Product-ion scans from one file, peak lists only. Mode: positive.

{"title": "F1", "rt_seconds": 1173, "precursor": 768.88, "MZ": [407.31, 425.28, 451.31, 453.12, 454.11, 455.19, 468.20, 469.16, 485.93, 537.26, 551.25, 554.20, 555.39, 567.45, 568.32, 569.35, 585.36, 621.24, 622.31, 623.33, 649.36, 650.27, 651.38, 652.41, 667.35, 668.32, 669.40, 720.34, 722.53, 732.54, 733.47, 734.40, 749.47, 750.59, 751.42, 752.44], "rel": [52, 31, 38, 38, 180, 35, 75, 105, 40, 44, 53, 116, 36, 109, 858, 228, 34, 47, 106, 44, 156, 959, 521, 124, 152, 298, 67, 32, 33, 87, 160, 62, 85, 624, 999, 281]}

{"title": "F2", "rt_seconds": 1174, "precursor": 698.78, "MZ": [303.30, 319.35, 360.26, 381.33, 385.19, 499.44, 551.44, 552.59, 581.46, 653.33, 654.31, 655.25, 656.47, 679.34, 680.32, 681.26], "rel": [57, 48, 999, 73, 95, 50, 156, 58, 86, 77, 43, 123, 32, 64, 97, 100]}

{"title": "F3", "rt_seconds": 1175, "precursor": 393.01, "MZ": [119.92, 134.14, 148.13, 160.04, 161.01, 162.13, 175.01, 217.16, 226.09, 230.18, 232.09, 238.00, 238.98, 240.07, 252.10, 253.12, 278.10, 280.09, 281.04, 292.12, 294.17, 295.19, 296.13, 306.19, 308.07, 320.13, 334.25, 335.25, 360.23, 361.21, 362.20, 375.30, 376.30, 377.21, 378.19, 379.24], "rel": [47, 36, 38, 40, 122, 46, 189, 31, 41, 125, 60, 384, 272, 48, 438, 248, 57, 67, 84, 55, 52, 268, 60, 45, 60, 68, 46, 43, 111, 46, 106, 162, 49, 619, 166, 999]}

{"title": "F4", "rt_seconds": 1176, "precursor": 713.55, "MZ": [303.22, 319.33, 385.27, 395.23, 396.36, 401.36, 475.33, 497.15, 498.25, 509.28, 512.32, 513.41, 531.21, 532.06, 565.51, 566.37, 571.48, 573.38, 593.42, 594.32, 595.32, 596.35, 597.46, 598.43, 599.40, 654.27, 668.39, 669.35, 670.48, 671.50, 678.25, 681.24, 694.33, 695.32, 696.41, 697.34], "rel": [145, 469, 317, 664, 83, 403, 114, 345, 99, 180, 113, 425, 92, 107, 193, 92, 108, 83, 202, 175, 815, 174, 262, 107, 126, 104, 384, 999, 384, 434, 100, 98, 482, 827, 323, 136]}

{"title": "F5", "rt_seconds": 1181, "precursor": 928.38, "MZ": [509.50, 616.18, 618.36, 636.64, 764.36, 766.91, 792.27, 797.22, 799.50, 800.36, 807.45, 808.00, 811.50, 813.55, 824.60, 825.64, 828.55, 829.33, 832.36, 833.64, 855.09, 860.27, 862.81, 865.64, 869.05, 871.01, 882.55, 890.76, 896.50, 903.82, 908.78, 909.54, 910.43, 911.38, 914.73, 915.24], "rel": [143, 57, 52, 53, 52, 55, 66, 146, 99, 55, 51, 51, 145, 54, 163, 52, 202, 113, 49, 51, 52, 48, 225, 48, 120, 275, 48, 122, 258, 51, 595, 999, 968, 180, 312, 126]}

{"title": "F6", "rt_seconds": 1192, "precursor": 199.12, "MZ": [104.87, 137.95, 153.07, 154.09, 155.10, 162.84, 163.96, 170.07, 179.94, 180.98, 182.00], "rel": [47, 93, 32, 186, 54, 256, 41, 35, 999, 444, 40]}

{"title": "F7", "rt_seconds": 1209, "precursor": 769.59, "MZ": [454.18, 468.27, 469.37, 485.65, 537.33, 551.37, 554.37, 568.38, 569.35, 570.37, 622.40, 649.54, 650.30, 651.38, 652.35, 653.54, 667.39, 668.31, 669.36, 720.42, 722.48, 732.50, 733.45, 750.47, 751.41, 752.49, 753.44], "rel": [129, 57, 69, 33, 88, 52, 136, 831, 104, 54, 101, 54, 853, 326, 170, 37, 110, 363, 49, 39, 48, 34, 180, 356, 999, 150, 73]}

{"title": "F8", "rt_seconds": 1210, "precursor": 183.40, "MZ": [135.92, 136.97, 163.96, 164.95, 165.94], "rel": [207, 63, 35, 999, 214]}

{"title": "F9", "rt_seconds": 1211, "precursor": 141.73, "MZ": [73.93, 74.96, 95.89, 96.91, 114.94, 122.97, 124.02], "rel": [262, 775, 315, 999, 33, 55, 45]}

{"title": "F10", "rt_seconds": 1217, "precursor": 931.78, "MZ": [442.05, 612.18, 676.41, 734.78, 758.32, 777.09, 788.68, 802.69, 810.09, 811.41, 816.13, 818.04, 831.00, 841.51, 843.45, 858.27, 873.18, 887.42, 908.88, 909.41, 912.55, 913.50, 915.53], "rel": [106, 54, 123, 113, 126, 45, 104, 127, 49, 110, 117, 106, 46, 123, 62, 47, 47, 116, 123, 112, 999, 730, 172]}

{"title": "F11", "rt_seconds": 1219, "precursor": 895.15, "MZ": [408.18, 438.36, 468.45, 551.48, 594.00, 616.59, 633.55, 637.55, 638.41, 655.64, 658.59, 710.55, 714.55, 715.55, 731.50, 733.23, 747.32, 756.50, 763.05, 766.27, 774.09, 779.37, 793.64, 799.64, 803.64, 810.00, 819.86, 837.73, 850.64, 854.82, 862.41, 866.36, 875.44, 876.38, 877.74], "rel": [69, 59, 66, 128, 57, 124, 57, 65, 196, 302, 126, 56, 56, 59, 153, 144, 158, 124, 133, 60, 64, 294, 65, 73, 64, 55, 360, 77, 73, 60, 115, 68, 714, 999, 976]}

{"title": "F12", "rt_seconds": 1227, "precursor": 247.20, "MZ": [90.89, 116.04, 118.04, 121.03, 129.08, 129.98, 132.89, 136.09, 147.06, 148.04, 149.99, 156.07, 157.08, 164.07, 173.14, 174.03, 175.18, 176.10, 178.18, 181.05, 182.11, 183.16, 187.10, 192.13, 201.07, 202.12, 203.19, 204.18, 217.12, 218.18, 219.12, 220.15, 228.12, 229.08, 230.02, 231.08], "rel": [80, 88, 707, 145, 362, 70, 156, 68, 142, 75, 233, 118, 68, 75, 61, 58, 176, 185, 154, 79, 137, 71, 109, 82, 109, 181, 151, 122, 120, 308, 386, 166, 682, 999, 532, 174]}

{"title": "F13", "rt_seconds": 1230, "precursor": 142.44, "MZ": [73.92, 74.90, 75.98, 95.88, 96.89, 98.00, 100.88, 113.96, 123.95, 125.02], "rel": [184, 188, 31, 263, 999, 69, 198, 52, 202, 82]}

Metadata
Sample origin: Streptomyces coelicolor
MS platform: LTQ FT
Preparation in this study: nanoDESI-MS directly from colonies on agar; polar and non-polar extraction solvents; LTQ FT instrument.
Study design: Streptomyces coelicolor colonies on agar were analysed by nanoDESI-MS to test the effect of an actinobacterial signaling metabolite (HYM) compared with untreated controls. Colonies were sampled over several days in polar and non-polar modes.
Sample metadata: material: colony on agar; treatment: HYM signaling metabolite; time: day 2; method: nanoDESI-MS non-polar
Dataset: Streptomyces coelicolor vs. bacterial signaling molecules
